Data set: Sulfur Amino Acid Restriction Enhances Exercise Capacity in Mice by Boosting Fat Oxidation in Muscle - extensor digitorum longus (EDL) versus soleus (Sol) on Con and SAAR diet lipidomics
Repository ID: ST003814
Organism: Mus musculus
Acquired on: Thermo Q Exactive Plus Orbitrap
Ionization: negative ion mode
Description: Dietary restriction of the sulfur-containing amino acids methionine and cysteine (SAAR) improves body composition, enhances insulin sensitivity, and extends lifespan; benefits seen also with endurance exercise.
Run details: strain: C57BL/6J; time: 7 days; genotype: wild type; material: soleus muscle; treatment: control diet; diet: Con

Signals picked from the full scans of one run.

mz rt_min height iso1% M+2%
980.748 16.62 5.2e5 - -
669.581 16.62 5.2e5 50 -
639.631 16.62 2.9e5 - -
709.540 16.62 2.1e5 - -
591.578 16.62 1.9e5 - -
782.370 16.62 1.8e5 - -
981.872 16.62 1.5e5 - -
780.372 16.62 1.4e5 - -
747.560 16.64 6.1e5 48 -
706.527 16.64 4.3e5 39 -
681.507 16.64 3.9e5 - -
780.709 16.64 3.5e5 41 -
750.534 16.64 3.5e5 - -
808.623 16.64 3.1e5 54 -
689.537 16.64 2.2e5 - -
257.819 16.64 2.0e5 - -
547.546 16.64 2.0e5 - -
460.330 16.64 1.7e5 - -
783.610 16.64 1.5e5 - -
902.685 16.67 1.1e6 59 19
668.577 16.67 4.0e5 - -
753.568 16.67 3.9e5 - -
685.542 16.67 2.6e5 45 -
563.540 16.67 1.8e5 - -
817.802 16.67 1.8e5 - -
566.552 16.69 1.2e6 39 9
952.708 16.69 9.9e5 59 -
810.681 16.69 7.5e5 54 15
877.729 16.69 2.8e5 - -
836.680 16.69 2.2e5 - -
928.662 16.69 2.0e5 - -
878.643 16.69 1.4e5 - -
873.678 16.71 1.3e6 53 14
889.721 16.71 9.1e5 23 -
864.672 16.71 7.4e5 - -
565.521 16.71 7.3e5 - -
985.736 16.71 4.1e5 66 -
866.675 16.71 3.8e5 - -
768.671 16.71 1.5e5 - -
690.685 16.71 1.4e5 - -
729.567 16.74 1.4e6 - -
830.607 16.74 2.4e5 - -
829.696 16.74 2.2e5 - -
667.553 16.76 8.0e5 36 -
695.595 16.76 4.9e5 48 -
735.697 16.76 3.3e5 51 -
632.599 16.76 3.0e5 38 -
865.676 16.78 6.1e5 - -
935.719 16.78 6.1e5 59 -
681.526 16.78 2.4e5 - -
758.969 16.78 1.8e5 - -
856.623 16.78 1.7e5 - -
699.604 16.81 8.7e5 - -
800.618 16.81 7.4e5 51 16
900.715 16.81 6.2e5 56 15
863.680 16.81 2.7e5 - -
738.662 16.81 2.4e5 - -
668.621 16.81 2.4e5 - -
755.582 16.81 2.0e5 - -
765.197 16.81 1.6e5 - -
712.647 16.83 6.1e5 46 -
595.579 16.83 6.0e5 35 -
459.327 16.83 4.9e5 - -
687.191 16.83 3.5e5 39 -
915.694 16.83 3.1e5 - -
731.729 16.83 2.0e5 - -
255.822 16.83 1.9e5 - -
840.692 16.83 1.8e5 - -
339.327 16.83 1.6e5 - -
537.489 16.85 4.1e5 35 -
826.634 16.85 3.9e5 59 -
477.267 16.85 2.7e5 34 -
742.663 16.85 1.7e5 - -
832.620 16.85 1.6e5 - -
847.813 16.85 1.5e5 71 -
937.689 16.85 1.4e5 - -
638.610 16.88 1.0e6 32 -
693.570 16.88 6.6e5 47 -
849.681 16.88 2.3e5 - -
961.736 16.90 1.1e6 65 -
579.536 16.90 1.6e5 - -
954.723 16.90 1.6e5 - -
780.581 16.92 7.3e5 60 -
928.700 16.92 5.7e5 79 29
666.605 16.92 4.7e5 - -
765.625 16.92 2.9e5 59 -
681.188 16.92 2.9e5 46 -
734.592 16.92 2.7e5 - -
876.843 16.92 2.2e5 65 -
932.774 16.92 1.9e5 64 -
509.494 16.92 1.7e5 - -
833.796 16.92 1.5e5 53 -
699.560 16.95 2.2e5 53 -
983.875 16.95 1.7e5 50 -
521.530 16.97 5.9e5 35 -
786.630 16.97 4.8e5 33 35
652.587 16.97 3.9e5 36 -
631.508 16.97 2.9e5 44 31
981.766 16.97 2.7e5 64 -
986.823 16.97 2.2e5 62 -
